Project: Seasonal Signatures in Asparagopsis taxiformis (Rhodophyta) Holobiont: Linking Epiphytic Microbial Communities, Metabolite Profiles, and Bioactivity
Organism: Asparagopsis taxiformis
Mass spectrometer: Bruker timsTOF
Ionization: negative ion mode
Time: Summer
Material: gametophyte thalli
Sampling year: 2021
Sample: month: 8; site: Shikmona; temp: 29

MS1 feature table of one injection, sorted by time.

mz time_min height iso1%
381.8756 12.22 1.8e3 -
562.8002 12.22 1.7e3 -
628.7683 12.22 1.3e3 -
665.7786 12.22 1.2e3 -
458.8259 12.24 2.4e3 -
718.7586 12.24 2.1e3 -
640.7816 12.24 1.7e3 -
246.9425 12.26 2.3e3 -
564.7913 12.26 1.6e3 -
474.8477 12.26 1.6e3 -
390.8316 12.26 1.4e3 -
226.8301 12.28 2.8e3 -
381.8756 12.28 1.8e3 -
522.8049 12.28 1.8e3 -
373.8848 12.28 1.6e3 -
176.8951 12.30 3.1e3 -
310.8774 12.30 2.6e3 -
384.8760 12.31 2.4e3 -
396.8610 12.31 1.5e3 -
375.8548 12.31 1.3e3 -
580.8116 12.33 1.9e3 -
559.8135 12.33 1.5e3 -
166.9572 12.33 1.5e3 -
376.9061 12.35 2.7e3 -
416.8988 12.35 2.3e3 -
417.8615 12.35 2.1e3 -
138.9102 12.35 2.0e3 -
350.8392 12.35 1.6e3 -
628.7700 12.35 1.3e3 -
375.8699 12.36 1.7e3 -
328.8896 12.36 1.6e3 -
142.9960 12.36 1.5e3 -
670.7551 12.36 1.4e3 -
348.8888 12.36 1.4e3 -
492.8118 12.36 1.3e3 -
370.8723 12.38 2.9e3 -
310.9348 12.38 2.1e3 -
434.8552 12.40 2.9e3 -
394.8519 12.40 1.2e3 -
404.8564 12.40 1.1e3 -
118.9269 12.42 2.0e3 -
436.8432 12.45 2.3e3 -
270.9423 12.45 2.0e3 -
476.8365 12.45 1.5e3 -
156.9207 12.47 1.6e3 -
556.7962 12.47 1.5e3 -
410.8620 12.47 1.4e3 -
192.9113 12.48 1.6e3 -
178.9028 12.50 1.9e3 -
172.9580 12.50 1.3e3 -
204.9705 12.52 1.6e3 -
284.8671 12.52 1.5e3 -
330.8797 12.59 1.9e3 -
196.9032 12.60 2.4e3 -
304.9007 12.69 1.7e3 -
224.9157 12.71 2.9e3 -
176.9362 12.72 1.3e3 -
142.9959 12.83 1.4e3 -
158.9437 12.84 1.6e3 -
172.9578 12.91 1.9e3 -
260.8922 12.95 1.7e3 -
176.9358 13.02 1.7e3 -
198.9178 13.03 1.2e3 -
192.9115 13.05 1.3e3 -
198.9364 13.19 1.7e3 -
118.9268 13.19 1.3e3 -
142.9960 13.36 1.5e3 -
330.8794 13.41 1.4e3 -
328.8808 13.46 1.6e3 -
310.9349 13.48 1.7e3 -
436.8432 13.48 1.5e3 -
143.9154 13.50 1.2e3 -
434.8532 13.53 1.8e3 -
222.9154 13.56 1.7e3 -
328.8844 13.56 1.4e3 -
416.8416 13.58 2.2e3 -
350.8698 13.60 2.6e3 -
506.8317 13.62 2.1e3 -
376.9070 13.62 1.7e3 -
246.9424 13.65 1.5e3 -
244.8748 13.67 3.2e3 -
310.8776 13.67 2.5e3 -
270.9425 13.67 1.6e3 -
284.8671 13.67 1.6e3 -
350.8391 13.67 1.3e3 -
118.9268 13.69 1.7e3 -
456.8349 13.69 1.6e3 -
339.0028 13.71 2.6e3 -
512.9803 13.71 2.6e3 -
343.0629 13.71 2.1e3 -
166.9575 13.71 1.5e3 -
184.9678 13.71 1.4e3 -
341.0448 13.73 2.8e3 -
321.0812 13.73 2.3e3 -
472.9877 13.73 1.7e3 -
578.9515 13.73 1.4e3 -
226.8302 13.78 1.2e3 -
288.8882 13.81 1.1e3 -
244.9058 13.83 2.8e3 -
204.9706 13.83 1.6e3 -
156.9212 13.83 1.5e3 -
394.8506 13.83 1.4e3 -
352.8625 13.85 2.8e3 -
161.1002 13.85 2.1e3 -
178.9027 13.87 2.4e3 -
508.0554 13.87 1.5e3 -
209.1544 13.90 1.8e3 -
246.8980 13.92 2.9e3 -
138.9103 13.92 2.6e3 -
392.8542 13.92 1.5e3 -
328.1682 13.95 3.2e3 -
286.8907 13.95 2.6e3 -
180.9260 13.95 2.0e3 -
265.1479 13.97 2.5e3 -
206.1552 13.99 2.6e3 -
594.9624 13.99 1.7e3 -
171.1389 13.99 1.5e3 -
359.2622 13.99 1.1e3 -
311.1687 14.02 3.3e3 -
156.9545 14.02 1.5e3 -
305.2161 14.07 2.2e3 -
469.2370 14.16 1.4e3 -
274.1810 14.18 2.3e3 -
359.2618 14.18 1.7e3 -
341.2517 14.18 1.3e3 -
357.2465 14.23 1.8e3 -
489.2683 14.23 1.2e3 -
381.2317 14.27 2.1e3 -
297.2431 14.27 1.4e3 -
343.2672 14.28 3.2e3 -
327.1795 14.30 1.8e3 -
325.3112 14.30 1.4e3 -
429.2469 14.32 2.7e3 -
339.2359 14.32 2.5e3 -
469.2867 14.32 1.8e3 -
383.1747 14.33 2.6e3 -
172.8429 14.35 2.9e3 -
236.1049 14.35 1.3e3 -
345.2828 14.37 1.8e3 -
331.2863 14.39 1.9e3 -
216.8328 14.39 1.8e3 -
299.2595 14.39 1.5e3 -
365.2183 14.40 1.7e3 -
718.3141 14.40 1.6e3 -
643.5756 14.40 1.4e3 -
327.2729 14.40 1.3e3 -
832.3221 14.42 2.1e3 -
313.2385 14.42 1.8e3 -
489.2675 14.42 1.4e3 -
241.0750 14.42 1.2e3 -
587.3389 14.44 3.3e3 44
467.2301 14.44 3.1e3 -
449.2937 14.44 2.7e3 -
617.4816 14.44 2.0e3 -
170.8448 14.44 1.4e3 -
688.5804 14.46 3.2e3 -
453.2707 14.46 3.1e3 -
682.3326 14.46 1.7e3 -
593.3730 14.46 1.4e3 -
281.2492 14.46 1.2e3 -
687.3118 14.48 1.7e3 -
391.3097 14.48 1.6e3 -
405.2861 14.48 1.6e3 -
213.1860 14.49 2.8e3 -
423.0270 14.51 2.6e3 -
355.3214 14.51 2.0e3 -
479.3225 14.51 2.0e3 -
681.5488 14.51 1.6e3 -
371.3165 14.51 1.6e3 -
689.5800 14.51 1.2e3 -
297.2437 14.53 1.6e3 -
100.9866 14.53 1.3e3 -
696.6144 14.53 1.3e3 -
653.4589 14.53 1.2e3 -
307.1954 14.54 3.1e3 -
465.2236 14.54 2.3e3 -
447.2363 14.54 2.1e3 -
184.8636 14.56 2.0e3 -
441.2625 14.56 1.5e3 -
666.2388 14.58 2.0e3 -
471.2234 14.58 1.5e3 -
589.3366 14.60 1.8e3 -
692.2888 14.60 1.8e3 -
237.9158 14.61 1.9e3 -
680.3172 14.61 1.4e3 -
239.2018 14.63 3.3e3 -
312.2909 14.63 2.7e3 -
701.3271 14.63 2.6e3 -
369.3009 14.63 1.9e3 -
527.2055 14.63 1.5e3 -
521.2199 14.63 1.5e3 -
732.5904 14.63 1.4e3 -
525.2101 14.65 2.8e3 -
516.2874 14.65 1.8e3 -
299.0442 14.69 1.9e3 -
176.9495 14.70 1.6e3 -
443.1409 14.72 3.3e3 -
178.9449 14.72 1.6e3 -
469.2368 14.74 1.2e3 -
240.9082 14.74 1.2e3 -
